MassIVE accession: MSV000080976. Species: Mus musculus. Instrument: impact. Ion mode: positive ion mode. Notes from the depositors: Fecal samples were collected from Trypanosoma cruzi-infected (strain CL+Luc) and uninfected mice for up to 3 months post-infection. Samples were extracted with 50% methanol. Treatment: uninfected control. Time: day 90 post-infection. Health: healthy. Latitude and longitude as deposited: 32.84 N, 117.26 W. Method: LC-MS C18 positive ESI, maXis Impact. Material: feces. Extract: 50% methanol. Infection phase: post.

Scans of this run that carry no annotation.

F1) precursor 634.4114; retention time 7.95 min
(103.0429 2)  (117.0960 4)  (175.1365 2)  (233.1790 1)  (313.1998 1)
(375.1980 2)  (389.2519 1)  (433.2429 2)  (491.2863 2)  (549.3268 2)
(605.4086 2)  (605.9113 1)  (607.3662 2)  (634.4105 100)

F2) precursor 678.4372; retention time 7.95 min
(103.0439 2)  (117.0958 6)  (131.0748 1)  (157.1074 2)  (175.1363 2)
(233.1783 2)  (405.2103 2)  (447.2979 2)  (463.2518 2)  (521.2939 2)
(579.3310 2)  (637.3785 2)  (649.4330 2)  (678.4366 100)

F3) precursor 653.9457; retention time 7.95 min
(117.0956 100)  (147.0682 31)  (175.1371 70)  (233.1769 40)  (361.1837 38)
(389.2513 32)  (419.2261 52)  (477.2680 52)  (535.3129 32)  (593.3520 36)
(627.4208 58)  (650.4402 58)  (650.9393 37)  (651.3918 54)

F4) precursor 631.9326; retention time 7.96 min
(103.0439 49)  (117.0953 100)  (157.1264 30)  (175.1364 83)  (233.1798 39)
(313.2012 31)  (375.2011 42)  (389.2534 28)  (433.2419 35)  (491.2847 41)
(549.3267 34)  (605.4089 56)  (605.9111 45)  (607.3696 50)

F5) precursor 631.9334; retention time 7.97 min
(103.0432 41)  (117.0952 100)  (157.1267 28)  (175.1364 66)  (233.1786 33)
(375.2002 50)  (389.2521 35)  (433.2423 49)  (491.2861 44)  (549.3298 33)
(605.4063 46)  (605.9126 27)  (607.3685 39)  (628.4214 40)

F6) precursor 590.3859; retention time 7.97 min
(117.0953 3)  (131.0739 6)  (175.1362 4)  (313.2006 2)  (447.2936 2)
(461.2738 2)  (532.6846 2)  (533.0175 2)  (554.3739 36)  (554.8735 29)
(555.3793 12)  (555.8796 2)  (563.3796 2)  (590.3843 100)

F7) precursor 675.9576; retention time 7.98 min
(103.0436 17)  (115.0794 14)  (117.0949 40)  (131.0735 20)  (175.1365 31)
(233.1785 13)  (389.2505 12)  (405.2092 13)  (649.4296 13)  (649.9401 14)
(671.9529 15)  (672.4493 100)  (672.9523 54)  (673.4565 18)

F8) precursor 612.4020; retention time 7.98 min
(99.0855 2)  (117.0584 1)  (117.0953 4)  (131.0753 2)  (175.1374 3)
(313.2003 1)  (389.2127 2)  (389.2531 1)  (576.3875 3)  (576.8845 1)
(583.3949 4)  (583.8929 2)  (584.4008 2)  (612.3967 100)

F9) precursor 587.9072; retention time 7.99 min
(99.0848 6)  (117.0960 16)  (131.0750 28)  (175.1369 12)  (331.2164 6)
(403.2350 5)  (447.2970 6)  (505.3381 7)  (554.3751 100)  (554.8746 62)
(555.3762 21)  (555.8785 5)  (584.3782 8)  (584.8807 9)

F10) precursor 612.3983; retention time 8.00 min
(117.0595 2)  (117.0952 3)  (157.1269 1)  (175.1377 4)  (331.1755 1)
(389.2157 2)  (389.2517 2)  (447.2593 2)  (505.2962 2)  (563.3447 2)
(583.3892 4)  (583.8956 3)  (584.3985 2)  (612.3974 100)

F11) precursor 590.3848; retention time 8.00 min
(115.0801 2)  (117.0949 5)  (131.0748 11)  (157.1270 4)  (175.1358 4)
(233.1793 3)  (313.2025 2)  (389.2565 3)  (461.2801 2)  (554.3725 36)
(554.8766 28)  (555.3790 9)  (563.3913 2)  (590.3844 100)

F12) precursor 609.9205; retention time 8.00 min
(117.0590 36)  (117.0950 73)  (157.1258 29)  (175.1368 72)  (233.1779 27)
(389.2132 33)  (447.2598 41)  (505.3003 42)  (563.3360 37)  (583.3949 100)
(583.8961 79)  (606.4073 28)  (606.7165 36)  (607.0556 29)

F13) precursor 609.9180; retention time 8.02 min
(99.0850 31)  (117.0589 44)  (117.0951 94)  (131.0749 29)  (175.1357 53)
(313.2021 29)  (389.2176 64)  (447.2579 45)  (447.2896 29)  (505.3027 32)
(563.3367 44)  (583.3936 100)  (583.8923 86)  (584.3989 30)

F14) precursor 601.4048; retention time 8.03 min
(99.0859 15)  (117.0576 27)  (117.0956 41)  (175.1371 22)  (319.1969 19)
(325.2149 19)  (337.2064 100)  (338.2089 14)  (389.2192 29)  (447.2609 26)
(505.2994 22)  (563.3436 32)  (598.3865 16)  (599.4308 19)

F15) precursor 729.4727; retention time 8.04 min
(115.0799 2)  (117.0953 8)  (131.0737 2)  (157.1088 2)  (157.1258 3)
(175.1363 6)  (186.1273 3)  (233.1770 4)  (389.2529 2)  (391.1961 2)
(565.3244 2)  (623.3650 2)  (681.4028 2)  (729.4708 100)

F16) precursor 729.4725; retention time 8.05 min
(99.0848 2)  (117.0956 7)  (131.0741 2)  (175.1375 5)  (186.1285 2)
(233.1767 3)  (389.2540 2)  (391.1944 2)  (449.2383 2)  (507.2743 2)
(565.3204 1)  (623.3632 2)  (681.4037 2)  (729.4717 100)

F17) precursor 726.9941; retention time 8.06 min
(108.0910 31)  (115.0816 32)  (117.0958 100)  (175.1373 90)  (186.1278 45)
(233.1762 48)  (389.2517 38)  (391.1960 31)  (449.2350 31)  (565.3232 32)
(623.3632 36)  (681.3999 31)  (723.4827 100)  (723.9862 42)

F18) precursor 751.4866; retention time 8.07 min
(103.0442 3)  (117.0946 7)  (131.0763 3)  (157.1273 2)  (175.1372 6)
(186.1277 4)  (233.1785 4)  (377.1783 2)  (389.2526 3)  (493.2627 3)
(609.3442 3)  (667.3866 3)  (725.4328 3)  (751.4846 100)

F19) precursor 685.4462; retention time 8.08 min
(103.0428 2)  (117.0952 4)  (157.1096 2)  (175.1366 4)  (186.1283 2)
(233.1775 2)  (313.2039 2)  (361.1845 2)  (389.2537 2)  (419.2290 2)
(477.2704 2)  (535.3086 2)  (651.3953 1)  (685.4456 100)

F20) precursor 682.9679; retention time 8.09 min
(103.0437 31)  (117.0954 100)  (175.1367 59)  (186.1285 43)  (233.1790 55)
(361.1837 29)  (389.2527 27)  (419.2260 34)  (477.2697 26)  (535.3092 31)
(593.3554 36)  (651.3915 27)  (656.4396 25)  (679.4510 30)

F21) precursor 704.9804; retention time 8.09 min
(103.0436 34)  (117.0952 100)  (131.0746 33)  (157.1082 35)  (175.1373 93)
(186.1270 34)  (233.1781 60)  (389.2527 39)  (447.2950 32)  (521.2960 35)
(579.3367 48)  (637.3819 41)  (695.4234 48)  (701.4681 61)

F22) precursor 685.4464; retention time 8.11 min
(99.0863 1)  (117.0958 4)  (157.1087 2)  (175.1373 3)  (233.1785 2)
(361.1861 2)  (389.2544 2)  (419.2291 2)  (447.2976 2)  (535.3099 2)
(593.3517 2)  (651.3938 2)  (656.4416 2)  (685.4452 100)

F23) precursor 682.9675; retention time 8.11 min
(99.0851 32)  (103.0431 31)  (117.0958 100)  (157.1269 33)  (175.1362 88)
(233.1786 37)  (313.2021 34)  (389.2550 33)  (477.2689 45)  (535.3073 31)
(593.3539 43)  (651.3930 50)  (656.4441 32)  (679.4573 31)

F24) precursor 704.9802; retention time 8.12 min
(103.0446 26)  (115.0791 20)  (117.0958 70)  (157.1263 29)  (175.1370 52)
(233.1784 38)  (405.2127 23)  (447.2963 24)  (463.2527 25)  (579.3408 22)
(637.3773 23)  (695.4198 30)  (701.4725 100)  (701.9739 52)

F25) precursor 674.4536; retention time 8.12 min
(99.0844 35)  (103.0438 64)  (117.0958 67)  (175.1374 51)  (361.1838 34)
(419.2285 46)  (477.2701 46)  (535.3110 43)  (593.3509 50)  (651.3949 37)
(670.9227 34)  (671.4225 100)  (671.9257 71)  (672.4301 37)

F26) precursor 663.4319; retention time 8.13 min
(103.0437 2)  (117.0954 4)  (175.1367 3)  (233.1768 2)  (313.2001 1)
(375.2004 2)  (389.2517 2)  (433.2410 2)  (447.2933 2)  (491.2825 2)
(549.3262 2)  (607.3669 2)  (634.4304 2)  (663.4312 100)

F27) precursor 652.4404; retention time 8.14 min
(99.0851 29)  (103.0436 91)  (117.0947 87)  (175.1364 79)  (233.1798 45)
(375.2004 51)  (433.2438 76)  (491.2829 82)  (549.3244 71)  (607.3665 69)
(648.9101 66)  (649.4233 100)  (649.9302 62)  (650.4166 37)

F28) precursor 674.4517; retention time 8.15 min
(99.0854 27)  (103.0450 52)  (115.0803 38)  (117.0944 80)  (175.1368 59)
(419.2248 29)  (477.2705 29)  (535.3104 37)  (593.3483 30)  (651.3912 45)
(670.9200 41)  (671.4254 100)  (671.9271 63)  (672.4178 27)

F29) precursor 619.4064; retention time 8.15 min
(117.0952 5)  (131.0751 10)  (175.1373 5)  (389.2494 3)  (403.2314 2)
(447.2892 2)  (461.2746 4)  (505.3318 2)  (519.3209 3)  (583.3959 37)
(583.8951 23)  (584.3978 9)  (584.8978 4)  (619.4045 100)

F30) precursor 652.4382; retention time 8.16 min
(103.0437 69)  (117.0952 100)  (157.1275 32)  (161.0859 31)  (175.1346 48)
(375.2022 35)  (433.2405 42)  (491.2823 44)  (549.3249 55)  (596.0612 31)
(607.3658 42)  (648.9072 46)  (649.4281 51)  (649.9241 55)

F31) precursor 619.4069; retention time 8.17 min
(87.0490 3)  (117.0962 7)  (131.0754 12)  (175.1376 6)  (233.1809 4)
(389.2516 5)  (403.2344 4)  (447.2958 6)  (583.3936 31)  (583.8962 28)
(584.3959 11)  (584.8990 3)  (617.4354 3)  (619.4054 100)

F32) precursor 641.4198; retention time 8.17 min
(117.0951 5)  (131.0744 2)  (175.1370 3)  (233.1748 2)  (389.2141 2)
(389.2531 2)  (447.2900 2)  (505.2974 3)  (563.3406 2)  (581.3829 2)
(612.4158 4)  (612.9185 2)  (621.3846 2)  (641.4185 100)

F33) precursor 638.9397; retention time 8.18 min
(117.0592 50)  (117.0955 100)  (157.1279 43)  (175.1360 73)  (186.1295 37)
(233.1781 38)  (389.2191 62)  (389.2530 36)  (505.2952 43)  (563.3444 37)
(581.3839 39)  (612.4161 99)  (612.9172 37)  (635.4166 44)

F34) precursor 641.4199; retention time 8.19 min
(117.0957 5)  (175.1355 3)  (313.2038 1)  (389.2162 2)  (389.2524 2)
(447.2601 3)  (447.2929 1)  (505.3010 3)  (563.3375 2)  (612.4159 5)
(612.9200 3)  (613.4164 1)  (621.3871 2)  (641.4191 100)

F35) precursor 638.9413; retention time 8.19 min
(117.0592 54)  (117.0960 97)  (175.1365 73)  (233.1783 56)  (389.2190 32)
(389.2527 32)  (447.2561 58)  (447.2941 29)  (505.3024 34)  (563.3429 37)
(612.4166 100)  (612.9202 60)  (613.4220 28)  (621.3823 34)

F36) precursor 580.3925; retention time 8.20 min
(117.0952 100)  (175.1371 62)  (233.1792 37)  (313.2008 34)  (331.2121 38)
(371.2423 34)  (389.2543 93)  (447.2965 82)  (461.2793 29)  (481.2623 42)
(505.3362 39)  (539.3058 54)  (563.3801 38)  (577.3567 32)

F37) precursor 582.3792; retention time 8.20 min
(117.0946 14)  (175.1384 10)  (233.1787 6)  (313.2005 9)  (331.2101 6)
(389.2542 14)  (403.2322 6)  (447.2937 16)  (505.3372 8)  (539.3065 9)
(563.3799 8)  (580.0323 8)  (580.3681 7)  (582.3810 100)

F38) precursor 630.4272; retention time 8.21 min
(99.0848 40)  (117.0595 100)  (117.0950 71)  (175.1017 31)  (175.1374 61)
(331.1771 31)  (389.2159 65)  (389.2539 31)  (447.2560 66)  (505.2974 59)
(563.3422 69)  (621.3835 66)  (626.8976 28)  (627.4104 44)

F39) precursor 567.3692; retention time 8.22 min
(99.0852 4)  (117.0948 10)  (255.1600 4)  (313.2001 5)  (331.2109 5)
(371.2468 4)  (389.2548 7)  (437.2394 7)  (447.2957 9)  (495.2744 7)
(505.3391 7)  (545.3687 4)  (553.3200 8)  (567.3677 100)

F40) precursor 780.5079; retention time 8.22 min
(99.0857 3)  (103.0443 3)  (117.0952 9)  (157.1094 3)  (157.1243 3)
(175.1366 8)  (186.1296 3)  (233.1814 3)  (447.2936 4)  (551.3013 2)
(609.3455 3)  (667.3922 3)  (725.4248 3)  (780.5060 100)

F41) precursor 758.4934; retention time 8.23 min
(117.0955 7)  (157.1073 2)  (157.1256 2)  (175.1374 6)  (186.1287 4)
(233.1783 3)  (389.2543 2)  (447.2940 3)  (507.2810 2)  (565.3207 2)
(623.3678 2)  (681.4069 2)  (739.4449 3)  (758.4930 100)

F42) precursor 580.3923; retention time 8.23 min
(99.0853 35)  (115.0790 84)  (117.0946 61)  (157.1284 38)  (175.1369 78)
(313.2005 37)  (371.2399 44)  (389.2539 90)  (447.2954 100)  (461.2700 39)
(505.3399 70)  (539.3041 38)  (563.3845 36)  (577.3694 38)

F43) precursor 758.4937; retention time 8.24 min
(103.0438 2)  (117.0956 6)  (157.1081 3)  (157.1261 3)  (175.1357 5)
(186.1280 3)  (233.1790 3)  (389.2513 3)  (391.1953 2)  (447.2971 3)
(623.3611 2)  (681.4053 3)  (739.4482 3)  (758.4921 100)

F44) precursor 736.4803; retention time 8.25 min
(103.0431 3)  (117.0952 7)  (157.1088 2)  (157.1248 2)  (175.1362 5)
(186.1282 3)  (233.1786 4)  (389.2529 3)  (447.2948 3)  (463.2540 2)
(521.2904 2)  (637.3795 2)  (695.4208 2)  (736.4794 100)

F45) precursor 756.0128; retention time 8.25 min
(103.0441 27)  (117.0949 100)  (157.1067 27)  (157.1278 27)  (175.1362 93)
(233.1786 47)  (389.2516 28)  (391.1967 27)  (447.2928 28)  (623.3586 33)
(681.4000 26)  (739.4404 34)  (752.5042 93)  (752.9992 46)

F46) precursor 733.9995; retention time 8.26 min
(99.0859 28)  (103.0433 33)  (117.0956 100)  (157.1274 24)  (175.1362 59)
(186.1278 21)  (233.1762 39)  (389.2537 27)  (405.2123 23)  (447.2935 19)
(521.2927 21)  (579.3357 24)  (695.4178 21)  (730.4818 37)

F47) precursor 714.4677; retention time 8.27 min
(117.0954 5)  (175.1366 4)  (186.1281 2)  (233.1785 3)  (313.2005 2)
(361.1883 2)  (389.2529 2)  (419.2262 2)  (447.2957 2)  (477.2692 2)
(535.3043 2)  (651.3939 2)  (709.4334 2)  (714.4651 100)

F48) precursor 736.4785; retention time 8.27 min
(117.0954 6)  (157.1070 2)  (175.1363 5)  (186.1275 3)  (233.1767 3)
(389.2529 3)  (405.2132 2)  (447.2936 2)  (463.2529 2)  (521.2885 2)
(579.3360 2)  (637.3763 2)  (695.4171 2)  (736.4786 100)

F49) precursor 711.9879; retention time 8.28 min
(99.0855 28)  (103.0444 30)  (115.0798 35)  (117.0964 100)  (157.1090 29)
(175.1363 68)  (186.1286 32)  (233.1782 36)  (389.2549 38)  (419.2299 40)
(535.3072 36)  (593.3521 31)  (708.4678 35)  (709.4384 37)

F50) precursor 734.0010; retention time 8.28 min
(99.0860 40)  (103.0433 36)  (117.0957 100)  (157.1273 44)  (175.1369 79)
(186.1273 32)  (233.1777 38)  (389.2519 36)  (405.2141 39)  (521.2937 34)
(579.3340 32)  (695.4208 35)  (730.4861 41)  (730.9916 29)

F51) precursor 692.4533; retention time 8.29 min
(117.0967 5)  (157.1072 2)  (175.1365 4)  (233.1779 3)  (255.1600 2)
(389.2528 2)  (433.2411 3)  (447.2940 2)  (491.2826 2)  (505.3387 2)
(607.3666 2)  (665.4102 2)  (689.4326 2)  (692.4516 100)

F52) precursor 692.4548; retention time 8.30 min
(87.0492 2)  (103.0432 2)  (117.0951 5)  (175.1379 4)  (233.1782 2)
(313.2006 2)  (375.2004 2)  (389.2534 2)  (433.2411 2)  (447.2937 2)
(549.3257 2)  (607.3661 2)  (665.4077 2)  (692.4525 100)

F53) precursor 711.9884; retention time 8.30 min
(103.0442 40)  (117.0956 100)  (157.1247 34)  (175.1368 70)  (186.1264 39)
(233.1781 50)  (361.1846 37)  (389.2542 40)  (447.2935 32)  (477.2685 30)
(535.3113 32)  (593.3528 39)  (651.3947 39)  (709.4384 38)

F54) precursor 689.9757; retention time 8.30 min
(99.0850 28)  (103.0443 28)  (117.0949 100)  (157.1247 32)  (175.1362 70)
(233.1778 33)  (375.1996 38)  (389.2552 37)  (433.2434 36)  (491.2851 35)
(549.3282 29)  (607.3715 27)  (665.4036 35)  (686.4448 27)

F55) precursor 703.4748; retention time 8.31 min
(99.0856 34)  (103.0435 30)  (115.0806 29)  (117.0953 81)  (175.1362 56)
(233.1787 33)  (361.1860 41)  (419.2219 33)  (477.2685 41)  (535.3083 35)
(593.3527 35)  (651.3931 41)  (700.4617 100)  (700.9612 80)

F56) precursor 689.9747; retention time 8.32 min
(103.0434 38)  (117.0956 100)  (157.1084 35)  (157.1251 42)  (175.1375 70)
(233.1782 44)  (389.2534 41)  (433.2408 49)  (491.2843 45)  (549.3235 46)
(607.3673 48)  (663.4511 39)  (663.9545 33)  (665.4084 42)

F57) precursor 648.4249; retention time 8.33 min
(117.0964 4)  (131.0736 6)  (175.1358 7)  (447.2992 5)  (586.3884 7)
(612.4150 31)  (612.9176 25)  (613.4190 12)  (613.9176 4)  (645.4175 21)
(645.7495 28)  (646.0833 15)  (646.4182 6)  (648.4269 100)

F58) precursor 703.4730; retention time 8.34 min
(99.0854 34)  (103.0434 33)  (117.0961 63)  (157.1266 36)  (175.1365 75)
(233.1752 35)  (419.2258 35)  (535.3117 34)  (593.3480 29)  (651.3933 35)
(699.9435 49)  (700.4553 100)  (700.9457 66)  (701.4581 44)

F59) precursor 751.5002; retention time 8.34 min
(99.0848 3)  (117.0956 10)  (131.0747 3)  (157.1090 4)  (175.1353 7)
(233.1791 4)  (389.2506 5)  (447.2909 3)  (505.3374 3)  (609.3855 3)
(667.4237 3)  (747.9689 3)  (748.4737 4)  (751.5027 100)

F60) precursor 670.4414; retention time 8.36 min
(99.0858 2)  (108.0909 2)  (117.0951 7)  (157.1245 2)  (175.1367 6)
(233.1800 2)  (389.2490 3)  (447.2905 3)  (505.3094 2)  (505.3300 2)
(563.3547 2)  (621.3878 2)  (641.4417 2)  (670.4385 100)

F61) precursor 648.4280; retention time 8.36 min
(117.0956 8)  (131.0742 9)  (175.1359 5)  (586.3824 6)  (612.4164 38)
(612.9189 23)  (613.4194 10)  (613.9194 5)  (645.4131 13)  (645.4695 5)
(645.7513 17)  (646.0856 8)  (646.4309 4)  (648.4265 100)

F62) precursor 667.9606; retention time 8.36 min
(87.0488 37)  (115.0797 35)  (117.0953 100)  (157.1071 38)  (175.1358 75)
(233.1767 60)  (389.2152 44)  (447.2552 34)  (447.2933 29)  (505.3011 35)
(563.3472 38)  (641.4423 58)  (664.4377 30)  (665.0978 32)

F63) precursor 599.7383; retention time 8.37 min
(89.0641 38)  (115.0793 45)  (117.0954 100)  (133.0902 35)  (175.1358 90)
(313.2035 48)  (331.2106 39)  (389.2523 75)  (447.2941 96)  (481.2555 27)
(505.3376 59)  (539.3023 31)  (563.3799 64)  (597.3475 50)

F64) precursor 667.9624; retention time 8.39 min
(117.0960 100)  (175.1362 79)  (331.1743 40)  (389.2166 45)  (389.2520 37)
(447.2577 53)  (447.2942 40)  (563.3423 47)  (621.3864 37)  (641.4368 59)
(641.9388 43)  (664.7612 80)  (665.0991 94)  (665.4340 67)

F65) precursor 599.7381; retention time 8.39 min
(117.0961 99)  (175.1379 77)  (233.1786 37)  (313.2032 38)  (331.2130 54)
(371.2399 35)  (389.2524 100)  (390.2540 35)  (447.2921 85)  (481.2630 32)
(505.3298 77)  (539.3049 37)  (563.3752 50)  (597.3462 64)

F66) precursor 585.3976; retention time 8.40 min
(87.0490 48)  (117.0952 90)  (133.0906 100)  (175.1366 73)  (313.2009 47)
(331.2115 57)  (389.2531 96)  (437.2422 44)  (447.2930 82)  (495.2784 42)
(505.3355 61)  (553.3245 63)  (582.3849 44)  (583.3900 59)

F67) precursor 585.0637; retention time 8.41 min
(117.0958 100)  (133.0928 41)  (175.1359 48)  (177.1180 36)  (313.2036 55)
(331.2113 56)  (389.2555 74)  (433.2634 39)  (447.2970 76)  (495.2757 38)
(505.3308 50)  (553.3160 40)  (563.3751 49)  (583.3870 56)

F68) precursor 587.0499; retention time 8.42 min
(117.0954 7)  (133.0898 6)  (175.1386 9)  (331.2145 6)  (389.2528 10)
(433.2652 5)  (437.2385 5)  (447.2933 11)  (505.3353 6)  (553.3204 6)
(584.3779 11)  (584.8857 5)  (585.3793 6)  (587.0493 100)

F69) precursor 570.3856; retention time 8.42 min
(115.0793 34)  (117.0959 100)  (133.0900 36)  (175.1351 67)  (313.2030 64)
(331.2127 32)  (389.2511 76)  (393.2088 33)  (440.2727 34)  (447.2945 71)
(451.2513 35)  (505.3385 61)  (527.3348 37)  (567.3387 58)

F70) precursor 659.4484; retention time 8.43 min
(99.0854 48)  (115.0786 39)  (117.0586 66)  (117.0950 100)  (133.0893 31)
(157.1259 23)  (175.1354 59)  (177.1157 26)  (233.1772 26)  (389.2135 57)
(447.2550 50)  (505.2992 64)  (563.3394 69)  (621.3808 44)

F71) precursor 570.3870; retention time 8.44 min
(117.0954 100)  (144.0808 37)  (175.1388 51)  (177.1153 33)  (313.2022 36)
(331.2090 50)  (371.2376 32)  (389.2515 74)  (393.2099 44)  (447.2912 66)
(451.2548 36)  (505.3337 64)  (563.3758 34)  (567.3474 79)

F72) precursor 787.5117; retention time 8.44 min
(117.0946 6)  (157.1090 3)  (157.1260 3)  (158.0775 2)  (175.1360 5)
(186.1268 3)  (233.1761 4)  (389.2531 3)  (447.2939 3)  (507.2770 3)
(623.3580 3)  (681.4044 3)  (739.4422 3)  (787.5110 100)

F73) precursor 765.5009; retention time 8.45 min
(99.0850 2)  (117.0952 6)  (157.1077 3)  (175.1366 6)  (186.1274 3)
(233.1761 3)  (389.2519 3)  (447.2924 3)  (521.2911 2)  (579.3345 2)
(637.3738 2)  (695.4164 3)  (753.4611 3)  (765.4984 100)

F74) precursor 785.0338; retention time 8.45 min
(99.0850 24)  (115.0782 22)  (117.0954 100)  (157.1074 24)  (157.1269 31)
(175.1358 61)  (233.1777 32)  (389.2505 40)  (447.2940 34)  (623.3592 30)
(681.4019 31)  (781.0258 35)  (781.5195 92)  (782.0275 53)

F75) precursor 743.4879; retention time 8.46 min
(103.0444 2)  (117.0954 6)  (175.1367 5)  (186.1285 2)  (233.1795 3)
(389.2533 3)  (419.2285 3)  (447.2948 3)  (477.2658 2)  (505.3344 2)
(593.3539 2)  (651.3932 3)  (709.4335 2)  (743.4870 100)

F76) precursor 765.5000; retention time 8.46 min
(99.0849 2)  (103.0434 2)  (117.0957 6)  (157.1068 3)  (175.1370 5)
(186.1278 3)  (233.1781 3)  (389.2540 3)  (447.2933 3)  (521.2942 2)
(579.3337 2)  (695.4153 3)  (753.4625 3)  (765.5004 100)

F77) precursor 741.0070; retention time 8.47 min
(103.0437 26)  (115.0794 26)  (117.0953 100)  (157.1272 26)  (175.1365 86)
(186.1286 30)  (233.1771 38)  (389.2547 36)  (447.2950 34)  (477.2694 27)
(505.3360 27)  (651.3918 27)  (709.4370 31)  (737.4905 33)

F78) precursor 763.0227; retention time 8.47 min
(117.0958 93)  (157.1091 31)  (157.1264 41)  (175.1363 100)  (186.1276 35)
(233.1794 58)  (331.2138 29)  (389.2503 46)  (447.2940 40)  (579.3345 36)
(637.3834 34)  (695.4150 31)  (753.4584 43)  (759.5104 49)

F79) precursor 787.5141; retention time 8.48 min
(103.0442 3)  (115.0790 3)  (117.0960 10)  (157.1272 3)  (175.1365 9)
(186.1273 3)  (233.1791 5)  (389.2564 5)  (447.2939 3)  (565.3165 3)
(623.3577 3)  (681.4061 4)  (739.4482 3)  (787.5132 100)

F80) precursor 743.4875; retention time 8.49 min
(103.0435 2)  (117.0954 5)  (157.1084 2)  (157.1266 2)  (175.1363 4)
(233.1790 3)  (389.2543 3)  (447.2961 3)  (505.3367 2)  (535.3113 2)
(593.3506 2)  (651.3942 3)  (709.4380 3)  (743.4879 100)

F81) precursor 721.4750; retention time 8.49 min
(99.0846 2)  (103.0435 2)  (117.0957 6)  (157.1257 2)  (175.1364 5)
(233.1788 3)  (389.2519 3)  (433.2414 3)  (447.2931 3)  (491.2851 2)
(549.3253 2)  (607.3670 3)  (665.4092 3)  (721.4738 100)

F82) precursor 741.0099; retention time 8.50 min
(103.0435 42)  (117.0955 100)  (157.1087 33)  (157.1255 44)  (175.1364 94)
(186.1276 40)  (233.1788 52)  (389.2521 48)  (447.2948 50)  (477.2651 38)
(535.3104 36)  (651.3910 50)  (709.4390 37)  (737.4911 32)

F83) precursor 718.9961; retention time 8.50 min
(103.0437 34)  (117.0960 100)  (157.1077 32)  (157.1264 53)  (175.1363 82)
(233.1791 53)  (389.2532 38)  (433.2437 43)  (447.2963 38)  (491.2822 34)
(549.3256 28)  (607.3690 41)  (665.4123 31)  (715.4717 38)

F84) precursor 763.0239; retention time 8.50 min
(115.0798 15)  (117.0951 44)  (157.1065 16)  (175.1368 46)  (186.1274 16)
(233.1776 24)  (389.2596 18)  (447.2942 18)  (637.3783 16)  (695.4207 19)
(753.4633 15)  (759.0121 32)  (759.5139 100)  (760.0164 48)

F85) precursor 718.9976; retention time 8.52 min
(103.0434 49)  (117.0954 100)  (157.1088 48)  (157.1250 40)  (175.1360 89)
(186.1274 46)  (233.1777 60)  (389.2527 56)  (433.2453 58)  (447.2928 44)
(491.2830 45)  (549.3262 52)  (607.3662 47)  (665.4095 58)

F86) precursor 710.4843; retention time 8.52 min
(103.0440 53)  (117.0953 73)  (157.1254 30)  (175.1369 42)  (233.1785 31)
(375.2047 24)  (433.2469 33)  (491.2873 33)  (549.3279 32)  (607.3688 44)
(665.4141 32)  (707.4742 100)  (707.9771 66)  (708.4727 35)

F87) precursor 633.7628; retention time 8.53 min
(117.0960 84)  (133.0898 28)  (157.1282 23)  (175.1353 51)  (233.1785 27)
(313.2013 33)  (331.2086 37)  (371.2431 31)  (389.2526 100)  (390.2564 22)
(447.2930 98)  (505.3356 68)  (563.3768 49)  (621.4190 32)

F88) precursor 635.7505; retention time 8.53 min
(117.0952 33)  (133.0895 7)  (175.1381 20)  (186.1279 9)  (233.1774 8)
(313.2001 12)  (331.2135 13)  (371.2462 8)  (389.2525 23)  (447.2916 25)
(505.3353 22)  (563.3792 14)  (621.4186 13)  (635.7477 100)

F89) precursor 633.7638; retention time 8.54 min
(99.0858 29)  (117.0954 100)  (133.0912 32)  (157.1241 27)  (175.1374 55)
(233.1793 48)  (313.2024 41)  (331.2110 44)  (389.2520 97)  (447.2949 96)
(448.2975 29)  (505.3349 82)  (563.3771 69)  (621.4233 42)

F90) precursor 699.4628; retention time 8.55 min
(89.0636 2)  (117.0948 7)  (133.0900 3)  (175.1370 6)  (186.1270 2)
(233.1776 3)  (389.2163 3)  (389.2530 3)  (447.2598 2)  (447.2928 3)
(563.3512 2)  (639.7619 2)  (670.4553 3)  (699.4614 100)

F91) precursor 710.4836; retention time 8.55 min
(99.0851 64)  (103.0437 60)  (115.0804 40)  (117.0958 93)  (157.1266 34)
(175.1383 46)  (375.2042 39)  (433.2495 41)  (491.2857 63)  (607.3685 44)
(706.9471 38)  (707.4717 100)  (707.9695 91)  (708.4626 41)
